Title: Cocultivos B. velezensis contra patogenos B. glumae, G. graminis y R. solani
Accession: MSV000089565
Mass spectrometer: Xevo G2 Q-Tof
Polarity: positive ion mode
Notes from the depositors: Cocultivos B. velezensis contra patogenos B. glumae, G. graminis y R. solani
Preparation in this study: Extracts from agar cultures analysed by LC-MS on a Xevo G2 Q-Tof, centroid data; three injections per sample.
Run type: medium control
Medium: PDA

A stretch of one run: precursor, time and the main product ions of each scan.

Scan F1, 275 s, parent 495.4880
- LOW (up to 10%): 79.058, 124.870, 140.109, 185.084, 212.245, 266.254, 279.963, 486.493
- MID (10 to 40%): 284.262
- HIGH (over 40%): 495.495

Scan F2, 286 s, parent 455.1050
- LOW (up to 10%): 215.092
- MID (10 to 40%): 161.024, 184.849, 200.881, 231.104, 273.151, 410.120, 411.100
- HIGH (over 40%): 271.153, 409.104

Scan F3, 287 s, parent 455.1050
- MID (10 to 40%): 145.012, 173.043, 187.056, 200.879, 231.097, 272.159
- HIGH (over 40%): 271.152, 273.152, 409.103, 411.108

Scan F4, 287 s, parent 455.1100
- MID (10 to 40%): 95.089, 130.995, 166.893, 200.883, 202.884, 243.128, 273.149, 411.102
- HIGH (over 40%): 271.151, 409.106

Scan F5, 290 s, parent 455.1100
- LOW (up to 10%): 81.075, 93.072, 133.089, 184.083
- MID (10 to 40%): 136.080, 215.091, 271.139, 311.055, 409.126
- HIGH (over 40%): 271.157

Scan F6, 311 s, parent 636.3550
- LOW (up to 10%): 140.074, 171.089, 287.151, 303.149, 403.240, 567.300
- MID (10 to 40%): 300.146, 507.281, 569.318
- HIGH (over 40%): 636.349

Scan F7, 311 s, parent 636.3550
- MID (10 to 40%): 88.023, 105.072, 139.072, 243.126, 271.154, 359.218, 471.247, 509.293, 528.707
- HIGH (over 40%): 636.346

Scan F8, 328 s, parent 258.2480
- LOW (up to 10%): 71.078, 100.082, 200.940
- MID (10 to 40%): 71.088, 85.104, 98.988, 212.244, 240.236
- HIGH (over 40%): 72.048, 230.248

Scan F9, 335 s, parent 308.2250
- LOW (up to 10%): 86.063, 211.878, 229.898, 268.916
- MID (10 to 40%): 210.883, 227.887
- HIGH (over 40%): 209.878

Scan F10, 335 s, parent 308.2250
- LOW (up to 10%): 97.069, 207.882, 211.876
- MID (10 to 40%): 210.876, 227.889
- HIGH (over 40%): 209.877

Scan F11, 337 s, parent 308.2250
- LOW (up to 10%): 207.885, 228.885
- MID (10 to 40%): 210.880, 227.889
- HIGH (over 40%): 209.879

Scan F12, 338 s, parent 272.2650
- LOW (up to 10%): 86.062, 115.047, 136.126, 211.121, 213.244
- MID (10 to 40%): 87.045, 212.245, 231.258
- HIGH (over 40%): 230.252
